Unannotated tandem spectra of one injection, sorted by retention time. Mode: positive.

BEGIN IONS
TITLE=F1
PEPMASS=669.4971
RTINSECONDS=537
193.9450 8
211.1437 7
216.0211 7
260.8705 9
333.9496 7
351.9559 7
419.4702 7
452.7556 7
456.0012 7
477.9865 11
504.2624 7
511.1463 7
540.0029 8
541.0136 10
558.0220 7
602.0267 9
602.9546 7
603.8774 9
622.0268 100
622.1702 8
623.0259 21
624.0339 12
END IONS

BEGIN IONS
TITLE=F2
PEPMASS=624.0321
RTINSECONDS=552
331.9521 2
351.9580 1
353.9536 1
393.9695 3
413.9755 2
415.9708 2
455.9860 2
475.9919 3
477.9866 5
540.0047 12
541.0079 1
558.0137 4
622.0289 100
624.0328 2
END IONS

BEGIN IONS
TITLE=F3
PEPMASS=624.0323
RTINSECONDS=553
289.9422 1
331.9525 2
351.9580 1
393.9690 4
413.9753 2
415.9709 2
455.9852 3
475.9927 3
477.9878 5
540.0049 12
541.0062 2
558.0143 4
622.0288 100
624.0306 2
END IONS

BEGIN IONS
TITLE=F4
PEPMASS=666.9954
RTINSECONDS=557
142.9429 8
153.0641 8
185.0500 7
190.8488 8
235.0624 8
291.7726 8
313.2028 9
335.9979 8
338.0743 9
338.9447 9
368.9407 7
393.9741 7
431.5081 8
509.6510 9
529.0426 8
540.0035 13
559.0462 8
621.8577 8
622.0271 100
623.0280 18
623.1772 7
624.0281 9
END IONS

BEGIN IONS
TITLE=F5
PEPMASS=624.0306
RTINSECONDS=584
331.9529 2
351.9587 1
393.9700 3
413.9749 2
415.9718 2
455.9852 3
475.9915 3
477.9878 5
540.0042 12
541.0059 1
558.0146 4
622.0292 100
624.0325 2
END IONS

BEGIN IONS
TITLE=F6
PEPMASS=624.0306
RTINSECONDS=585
289.9421 1
331.9521 2
351.9594 1
393.9690 3
413.9747 2
415.9706 2
455.9861 3
475.9916 3
477.9870 6
540.0045 14
541.0065 2
558.0131 5
622.0291 100
624.0312 2
END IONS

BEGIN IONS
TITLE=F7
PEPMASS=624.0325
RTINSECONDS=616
289.9429 1
331.9530 2
351.9571 1
353.9534 1
393.9698 3
413.9764 2
415.9722 2
455.9867 3
457.9838 1
475.9933 3
477.9883 6
540.0063 12
541.0074 2
558.0152 4
622.0291 100
624.0315 3
END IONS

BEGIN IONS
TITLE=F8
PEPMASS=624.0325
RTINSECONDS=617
289.9429 1
331.9531 2
333.9488 1
351.9590 2
393.9706 4
413.9760 3
415.9724 2
455.9852 2
475.9929 3
477.9892 5
540.0052 14
541.0048 2
558.0149 4
622.0292 100
624.0325 2
END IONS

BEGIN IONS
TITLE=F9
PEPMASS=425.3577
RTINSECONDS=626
111.0771 11
116.9968 12
149.0188 10
159.1285 9
168.0308 8
173.0562 9
173.0954 9
195.0986 10
235.0932 9
243.1895 12
286.0226 11
288.8264 11
299.1116 9
311.2402 9
376.0036 10
381.1590 9
381.3842 9
389.1638 9
389.3678 10
392.0120 9
409.0894 8
425.3588 100
END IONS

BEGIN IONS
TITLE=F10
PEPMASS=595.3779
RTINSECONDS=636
149.0246 18
183.0412 12
205.0895 12
214.1208 15
232.0250 13
273.2199 11
277.1934 11
277.2166 15
282.1697 12
293.1156 12
293.2080 20
294.2022 11
301.1372 29
319.2324 11
321.2369 16
324.2200 11
327.1811 12
327.2272 40
337.1068 13
352.2399 11
593.2928 11
595.3795 100
END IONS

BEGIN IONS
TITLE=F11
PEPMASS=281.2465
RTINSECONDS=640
107.0830 6
111.0834 12
117.0677 7
121.0290 6
124.8893 6
135.1156 6
136.1202 13
139.1162 6
148.0885 6
149.0220 100
149.1276 6
150.0293 25
152.1482 7
176.1528 6
196.0909 6
197.1221 6
199.0806 8
203.0745 6
212.0692 6
221.1257 6
245.2302 7
264.2397 6
END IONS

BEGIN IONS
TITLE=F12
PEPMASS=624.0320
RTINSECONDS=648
289.9415 1
331.9522 2
351.9586 1
393.9682 3
413.9748 2
415.9710 2
455.9850 2
475.9908 3
477.9872 5
540.0038 13
541.0043 1
558.0135 4
622.0284 100
624.0305 2
END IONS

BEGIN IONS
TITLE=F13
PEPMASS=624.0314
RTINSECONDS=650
289.9410 1
331.9519 2
351.9580 1
393.9680 3
413.9749 2
415.9711 2
455.9854 2
475.9917 3
477.9879 5
540.0040 12
541.0052 2
558.0135 4
622.0282 100
624.0323 2
END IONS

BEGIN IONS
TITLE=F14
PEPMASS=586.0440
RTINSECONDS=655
125.9923 12
168.0202 12
269.9993 13
273.2255 12
288.0124 12
293.1786 13
297.2268 12
301.1402 42
303.1434 20
309.2181 16
330.9920 13
331.3104 14
333.2053 13
333.2488 15
393.9708 17
397.2631 12
413.9764 14
455.9871 19
475.9913 42
558.0156 100
559.0123 29
586.0476 27
END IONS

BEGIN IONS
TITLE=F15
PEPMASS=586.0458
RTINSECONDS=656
131.9617 10
134.0892 11
183.0141 11
251.7377 11
285.2227 15
285.9482 10
301.1335 22
302.1360 20
303.2230 15
325.2169 10
338.2715 11
346.1588 10
355.9423 15
392.0192 10
393.9590 23
419.3195 11
475.9849 15
513.4993 10
558.0132 100
559.0132 15
583.4641 16
586.0465 40
END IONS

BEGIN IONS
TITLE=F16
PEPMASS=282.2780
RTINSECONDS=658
95.0872 57
105.0684 80
119.0869 68
121.0998 52
142.0768 51
143.0843 63
149.0208 100
149.1361 55
154.0740 51
159.0857 91
169.0978 69
171.1140 88
183.1183 86
184.1696 51
187.1177 85
187.1450 71
197.1307 59
199.1157 72
199.1451 60
201.1270 52
227.1936 65
270.1921 53
END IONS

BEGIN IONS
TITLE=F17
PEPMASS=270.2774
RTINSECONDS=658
111.0820 31
130.0745 38
131.0847 32
135.0792 26
145.0988 38
147.0814 30
147.1159 47
155.0830 30
157.1001 48
159.1141 27
162.1015 37
163.1136 53
163.1503 26
171.1166 32
187.1090 25
188.1184 48
201.1618 43
213.1211 33
228.1488 35
230.1785 30
258.1984 100
270.2748 48
END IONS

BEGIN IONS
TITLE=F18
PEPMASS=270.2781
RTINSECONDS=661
97.0646 39
111.0779 46
135.0817 49
145.0999 44
147.1152 46
159.1169 37
161.1296 35
162.1007 49
163.1106 36
171.0797 35
173.0988 41
175.1467 40
187.1470 38
188.1148 41
189.1257 37
189.1644 54
197.0998 40
201.1647 100
215.1413 33
231.1688 50
258.1969 85
270.2778 35
END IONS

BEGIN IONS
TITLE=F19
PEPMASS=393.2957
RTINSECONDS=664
97.0648 3
114.0888 3
121.0296 3
134.1009 3
149.0230 100
150.0271 11
151.0276 4
153.1232 3
156.1039 3
165.0398 3
167.0308 6
169.0604 3
173.0927 3
174.9834 3
179.0322 5
196.0631 3
229.1503 4
239.2317 3
293.0882 4
349.2356 3
381.2210 3
393.2945 3
END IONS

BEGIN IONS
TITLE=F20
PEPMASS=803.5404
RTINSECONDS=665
146.9176 9
177.9036 9
219.1263 10
251.1360 11
301.1403 21
304.0927 10
341.3388 10
345.1725 11
373.1989 10
381.3335 12
393.2958 10
413.2633 100
414.2701 22
415.1988 16
415.2393 9
415.2782 9
447.7159 9
479.1020 9
565.5154 9
574.4921 9
593.0683 10
644.0060 10
END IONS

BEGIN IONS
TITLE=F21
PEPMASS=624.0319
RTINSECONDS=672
289.9437 2
290.9281 1
331.9537 2
333.9486 1
393.9684 3
413.9759 2
415.9718 2
455.9866 3
475.9932 3
477.9878 5
540.0041 11
541.0073 2
558.0155 5
622.0290 100
624.0307 3
END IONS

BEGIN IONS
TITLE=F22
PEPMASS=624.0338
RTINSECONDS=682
269.9362 1
289.9416 2
331.9530 2
351.9595 1
353.9525 1
393.9704 4
413.9762 3
415.9710 3
455.9867 3
457.9814 1
475.9922 4
477.9891 6
540.0048 14
541.0086 2
558.0158 5
622.0289 100
624.0314 2
END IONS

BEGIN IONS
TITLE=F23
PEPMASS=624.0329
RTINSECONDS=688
289.9404 1
331.9518 3
351.9590 2
393.9687 5
413.9760 3
415.9711 2
455.9858 3
457.9815 1
475.9917 4
477.9868 6
540.0056 12
541.0065 2
558.0159 5
622.0292 100
624.0327 3
END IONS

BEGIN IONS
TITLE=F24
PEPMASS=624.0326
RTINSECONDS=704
289.9418 1
291.9381 1
331.9531 2
393.9685 4
413.9765 2
415.9712 2
455.9863 2
475.9932 3
477.9882 6
540.0053 11
541.0084 2
558.0150 4
622.0289 100
624.0317 2
END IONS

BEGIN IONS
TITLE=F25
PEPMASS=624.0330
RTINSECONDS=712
289.9431 1
331.9522 2
351.9581 1
393.9695 4
413.9780 3
415.9722 3
455.9854 3
457.9804 1
475.9920 3
477.9887 5
540.0051 11
541.0052 1
558.0160 4
622.0290 100
624.0325 2
END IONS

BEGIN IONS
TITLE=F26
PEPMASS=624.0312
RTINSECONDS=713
289.9413 1
331.9513 2
351.9581 1
393.9690 3
413.9758 2
415.9712 2
455.9867 2
475.9914 4
477.9874 6
540.0049 14
541.0078 2
558.0147 5
622.0292 100
624.0301 3
END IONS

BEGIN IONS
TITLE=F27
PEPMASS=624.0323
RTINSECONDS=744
289.9418 1
331.9528 2
351.9591 1
393.9690 3
413.9757 2
415.9718 2
455.9865 3
475.9917 2
477.9880 5
540.0043 12
541.0053 2
558.0145 4
622.0286 100
624.0316 2
END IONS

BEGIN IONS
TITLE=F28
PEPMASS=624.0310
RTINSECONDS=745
289.9438 1
331.9517 2
351.9587 1
393.9698 4
413.9755 2
415.9716 2
455.9853 3
475.9926 3
477.9875 6
540.0042 12
541.0064 2
558.0147 4
622.0287 100
624.0314 2
END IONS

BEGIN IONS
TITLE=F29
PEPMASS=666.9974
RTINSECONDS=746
189.9493 6
200.1055 6
217.1124 6
221.0873 6
227.1009 7
244.1293 8
341.2286 6
357.0273 7
362.8991 7
419.1287 7
451.0953 6
454.1104 6
477.9860 11
499.8046 6
516.4679 7
565.0549 6
572.2026 6
587.7939 6
589.0283 6
602.0259 9
622.0272 100
623.0225 22
END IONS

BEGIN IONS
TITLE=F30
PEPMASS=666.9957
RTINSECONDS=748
110.0717 11
155.0997 12
183.1084 12
187.1381 11
219.8478 10
272.1400 11
332.2159 11
333.7574 10
340.2233 11
353.9542 11
357.2039 10
365.1481 10
386.1190 10
437.7742 13
447.7159 10
473.1772 11
477.9782 16
540.0021 22
597.4865 10
621.1003 10
622.0269 100
623.0328 24
END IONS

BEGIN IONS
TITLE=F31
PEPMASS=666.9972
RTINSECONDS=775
227.9314 4
284.9042 5
290.9211 4
299.2146 4
353.0124 4
360.2495 4
372.0439 5
388.4112 4
407.7797 4
411.7632 4
413.9724 4
455.9986 4
466.0697 4
470.7848 4
472.8313 4
474.7393 4
498.7875 4
540.0097 18
622.0248 100
623.0275 28
624.0230 5
638.9766 4
END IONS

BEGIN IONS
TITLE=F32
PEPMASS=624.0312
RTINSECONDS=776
331.9531 1
351.9592 1
393.9697 3
413.9745 2
415.9708 2
455.9853 2
475.9902 3
477.9874 5
540.0043 10
541.0057 1
558.0142 4
622.0285 100
624.0313 2
END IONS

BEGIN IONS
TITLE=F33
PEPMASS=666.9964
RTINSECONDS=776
267.1687 8
317.0495 7
351.9860 9
353.9503 8
381.1471 7
393.9816 7
397.2357 7
413.9659 7
415.8997 7
464.0463 8
476.0016 7
477.9811 10
478.0235 7
539.9982 22
540.8858 7
558.0152 15
582.2744 9
602.0189 19
622.0281 100
623.0269 30
624.0499 14
652.1833 8
END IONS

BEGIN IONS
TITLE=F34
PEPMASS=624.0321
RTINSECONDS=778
269.9352 1
289.9420 1
331.9525 2
351.9588 1
393.9692 3
413.9738 2
415.9719 2
455.9846 2
457.9809 1
475.9913 3
477.9888 6
540.0043 12
541.0065 1
558.0135 4
622.0289 100
624.0306 2
END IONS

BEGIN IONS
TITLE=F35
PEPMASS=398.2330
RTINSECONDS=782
113.9634 14
115.9585 100
116.9610 15
133.9696 41
227.9257 13
247.9323 13
254.9216 13
271.9333 18
283.0685 12
295.9753 18
298.9740 13
309.9547 13
311.9434 17
313.9411 19
332.9396 11
336.9843 12
353.9564 19
355.9577 13
373.9612 18
374.9531 11
393.9689 22
395.9673 19
END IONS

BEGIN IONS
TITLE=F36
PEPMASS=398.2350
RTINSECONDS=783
115.9585 100
133.9701 14
229.9218 13
247.9322 32
248.9182 11
267.9404 11
274.9746 9
287.9488 11
295.9773 14
298.9657 12
309.9485 9
311.9487 13
313.9445 11
316.9814 15
331.9520 14
332.9381 11
333.9492 9
336.9914 10
353.9560 17
354.9439 9
373.9659 26
375.9589 9
END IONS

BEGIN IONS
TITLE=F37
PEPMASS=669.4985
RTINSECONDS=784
102.0425 8
288.9850 7
309.9509 9
324.9914 8
364.8632 7
369.7432 7
389.9129 8
395.9453 7
415.9700 10
434.1592 12
437.9904 9
458.2029 9
477.2112 7
540.0086 23
540.9971 7
559.0098 8
583.1573 8
602.0228 7
603.0253 7
622.0263 100
623.0255 23
624.0363 15
END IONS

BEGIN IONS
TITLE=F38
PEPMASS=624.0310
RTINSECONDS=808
289.9418 1
331.9520 2
351.9590 1
393.9698 3
413.9754 2
415.9699 2
455.9856 3
475.9926 3
477.9869 4
540.0038 12
541.0064 2
558.0149 4
622.0287 100
624.0304 2
END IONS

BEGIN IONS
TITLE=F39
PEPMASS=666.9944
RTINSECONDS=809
150.8979 6
155.1443 8
223.1105 8
244.1294 6
261.1469 6
281.1854 7
339.9889 7
340.2085 7
372.2393 9
373.8057 8
374.1747 8
416.8041 7
417.9249 6
439.7768 6
476.0147 6
499.9956 8
546.1594 8
561.9123 8
602.0190 13
622.0281 100
623.0299 19
634.2820 9
END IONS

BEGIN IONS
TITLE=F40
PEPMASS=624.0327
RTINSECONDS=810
289.9418 1
331.9531 2
351.9585 1
393.9693 3
413.9764 2
415.9704 2
455.9866 2
475.9916 3
477.9879 4
540.0051 12
541.0073 2
558.0144 3
622.0291 100
624.0312 2
END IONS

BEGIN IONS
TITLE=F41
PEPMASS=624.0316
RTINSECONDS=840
289.9418 1
331.9533 1
351.9584 2
393.9697 3
413.9770 2
415.9713 2
455.9862 2
475.9926 3
477.9884 5
540.0049 13
541.0091 2
558.0147 4
622.0286 100
624.0338 2
END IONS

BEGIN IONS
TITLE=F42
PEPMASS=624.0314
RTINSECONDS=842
289.9425 1
290.9264 1
331.9531 2
351.9587 1
353.9532 1
393.9692 3
413.9759 2
415.9723 3
455.9866 2
475.9923 3
477.9882 4
540.0051 12
541.0074 2
558.0150 4
622.0288 100
624.0314 2
END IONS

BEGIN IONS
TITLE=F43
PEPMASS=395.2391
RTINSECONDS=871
134.0989 32
174.9915 29
182.9714 32
233.1210 31
234.1221 28
255.0892 37
255.2384 31
265.1811 30
292.8027 32
295.1270 27
297.1486 27
303.2686 28
312.0791 29
317.1632 28
335.1355 36
337.2165 35
347.2810 28
349.2334 100
355.1971 32
357.2008 35
379.3181 48
395.2397 53
END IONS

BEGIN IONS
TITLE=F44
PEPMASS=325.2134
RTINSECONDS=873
103.0753 20
135.1169 16
137.0961 16
149.0263 16
152.0405 17
163.1480 21
179.1041 17
182.1120 17
183.0117 16
185.1314 16
202.1664 16
225.0806 16
238.2583 15
245.1837 18
263.0361 15
278.2469 19
279.2126 20
285.0319 16
285.2808 24
286.2816 30
287.1938 17
325.2099 100
END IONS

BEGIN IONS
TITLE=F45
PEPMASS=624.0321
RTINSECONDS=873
290.9272 1
331.9509 2
351.9576 1
393.9692 3
413.9750 2
415.9705 2
455.9860 2
475.9929 3
477.9872 5
540.0048 11
541.0052 2
558.0145 4
622.0289 100
624.0324 3
END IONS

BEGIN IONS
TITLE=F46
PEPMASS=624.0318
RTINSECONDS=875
269.9375 1
289.9420 1
331.9527 2
393.9696 3
413.9755 2
415.9720 2
455.9861 3
457.9805 1
475.9919 3
477.9883 5
540.0047 11
541.0087 2
558.0133 4
622.0288 100
624.0330 2
END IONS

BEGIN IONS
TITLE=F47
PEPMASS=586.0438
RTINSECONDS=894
153.0667 14
163.1124 10
174.0171 11
229.9405 10
285.9509 10
287.1734 12
299.2938 12
301.1405 20
302.1479 10
311.2963 11
329.9587 10
331.9544 17
393.9703 20
414.0534 10
475.9896 42
478.9716 11
494.0130 11
496.0081 17
550.2319 10
558.0123 100
559.0235 22
586.0446 35
END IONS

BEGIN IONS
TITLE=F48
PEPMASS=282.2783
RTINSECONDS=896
93.0721 44
97.0996 51
107.0871 48
119.0848 45
123.1174 55
133.1017 82
135.0763 46
145.1004 42
150.0226 51
155.0843 52
157.1003 46
158.0747 61
171.0817 41
187.1109 81
197.1287 44
199.1170 50
199.1526 50
201.1626 75
211.1443 100
214.1713 58
227.1428 78
229.1586 99
END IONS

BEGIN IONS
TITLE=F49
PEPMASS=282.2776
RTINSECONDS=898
108.0912 37
119.0843 30
121.1053 48
123.0833 33
123.1215 40
134.0966 35
135.1162 61
149.0242 100
150.0266 33
161.0993 52
163.1530 37
171.1135 67
179.0907 44
183.1140 42
184.1212 42
199.1283 31
201.1234 48
211.1426 33
225.1677 36
227.1417 47
242.1614 40
267.2029 46
END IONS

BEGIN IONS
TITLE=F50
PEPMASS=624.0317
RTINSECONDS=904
331.9526 2
351.9591 1
393.9696 3
395.9661 1
413.9766 3
415.9708 2
455.9866 3
457.9826 1
475.9917 3
477.9882 4
540.0047 13
541.0076 1
558.0148 4
622.0288 100
624.0309 3
END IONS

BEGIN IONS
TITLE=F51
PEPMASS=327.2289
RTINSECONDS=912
137.1311 11
139.1098 9
148.0839 13
159.0510 14
173.1532 11
184.8895 11
192.8658 14
215.8882 10
217.8720 13
226.1497 14
228.8871 12
229.1638 13
233.8935 11
234.8954 10
238.8756 13
240.8766 10
249.1621 11
251.9024 12
286.2819 17
287.1233 10
309.2100 10
327.2267 100
END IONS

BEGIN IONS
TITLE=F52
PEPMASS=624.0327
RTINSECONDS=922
289.9424 1
331.9531 2
351.9583 1
393.9717 3
413.9750 2
415.9726 2
455.9873 2
457.9821 1
475.9923 5
477.9878 6
540.0045 13
541.0059 2
558.0168 4
622.0287 100
624.0317 3
END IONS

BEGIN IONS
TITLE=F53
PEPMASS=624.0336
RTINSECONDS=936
289.9419 1
331.9533 2
351.9605 1
353.9529 1
393.9691 3
413.9761 2
415.9717 2
455.9860 3
475.9926 3
477.9876 6
540.0052 12
541.0081 2
558.0154 4
622.0286 100
624.0321 3
END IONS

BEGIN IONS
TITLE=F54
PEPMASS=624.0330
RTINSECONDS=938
289.9427 1
291.9381 1
329.9563 1
331.9533 3
351.9599 2
393.9691 4
413.9767 2
415.9707 3
455.9889 3
457.9815 1
475.9920 5
477.9887 7
540.0049 16
541.0062 2
558.0151 5
622.0296 100
624.0325 2
END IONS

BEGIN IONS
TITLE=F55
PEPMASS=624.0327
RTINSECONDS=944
269.9350 1
289.9419 1
331.9531 2
351.9602 1
353.9550 1
373.9611 1
393.9704 3
413.9755 2
415.9734 2
455.9843 3
475.9932 3
477.9878 6
540.0052 13
541.0059 2
558.0159 4
622.0289 100
624.0309 2
END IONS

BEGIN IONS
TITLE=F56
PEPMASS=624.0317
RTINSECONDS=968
289.9426 1
331.9516 2
351.9588 2
353.9551 1
393.9694 4
413.9750 2
415.9707 2
455.9870 2
457.9806 1
475.9916 3
477.9885 5
540.0049 12
541.0062 2
558.0155 4
622.0287 100
624.0294 2
END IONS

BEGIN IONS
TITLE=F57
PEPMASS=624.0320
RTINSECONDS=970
287.9473 1
289.9431 1
331.9521 2
351.9575 1
393.9690 3
413.9748 2
415.9710 2
455.9864 3
475.9933 3
477.9870 5
540.0040 14
541.0074 2
558.0145 4
622.0290 100
624.0320 2
END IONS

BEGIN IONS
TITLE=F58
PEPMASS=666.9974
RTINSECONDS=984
125.9936 7
127.0445 7
147.0768 7
186.0087 7
223.1523 7
287.2207 6
412.2960 6
415.9832 8
419.2022 9
421.1702 6
434.2216 6
442.0394 9
456.6642 6
475.9938 6
540.0019 7
602.0251 11
622.0218 100
622.3049 6
622.3992 8
623.0264 10
628.2695 7
631.0078 6
END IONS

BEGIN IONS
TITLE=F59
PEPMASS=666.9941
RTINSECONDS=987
101.0691 11
127.9894 11
218.9645 9
223.1552 10
224.1035 9
243.1337 9
338.7840 13
377.0720 9
388.9207 11
398.9612 10
437.4542 9
526.1758 11
537.2172 17
540.0059 12
558.0064 15
583.5081 11
602.0192 21
622.0275 100
623.0242 21
624.0267 15
625.0301 11
628.9672 10
END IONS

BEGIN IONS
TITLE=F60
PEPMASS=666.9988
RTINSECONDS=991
104.0503 8
138.0636 7
142.0959 8
171.1084 9
193.7709 9
199.1452 8
218.1271 9
226.9123 9
258.1587 9
267.9330 10
301.0502 9
415.8148 9
457.9224 8
478.0977 8
517.3721 11
540.0027 16
602.0161 24
622.0273 100
623.0300 16
627.1617 8
634.6180 8
649.4708 8
END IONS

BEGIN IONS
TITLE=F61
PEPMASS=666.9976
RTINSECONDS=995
203.0803 8
223.0691 9
226.1613 8
249.0080 8
256.1250 11
309.1816 8
358.0836 8
369.7892 8
385.8535 9
404.9669 8
424.1205 8
444.9150 8
477.9896 11
513.9595 8
518.9964 8
540.0029 19
557.9992 10
602.0215 9
622.0261 100
623.0260 12
624.0275 15
639.3135 8
END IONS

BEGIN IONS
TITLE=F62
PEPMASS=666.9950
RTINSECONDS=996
174.0381 7
186.9641 8
197.1278 8
283.0853 8
292.7991 7
312.7604 7
332.3609 7
392.7797 7
395.8506 9
415.9769 8
417.2143 7
431.9777 7
436.7643 7
448.8733 8
477.9792 7
540.0024 7
554.6703 8
567.3254 8
582.0150 13
596.9566 7
622.0243 100
623.0254 22
END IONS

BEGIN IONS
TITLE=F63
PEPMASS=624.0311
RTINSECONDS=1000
289.9416 1
331.9519 1
351.9583 1
393.9686 3
413.9757 2
415.9719 2
455.9850 3
475.9925 3
477.9880 5
540.0041 12
541.0068 1
558.0145 4
622.0288 100
624.0328 2
END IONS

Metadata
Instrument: maXis
Sample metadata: run type: blank
Title: Cave Bacteria Metabolic Profiling
MassIVE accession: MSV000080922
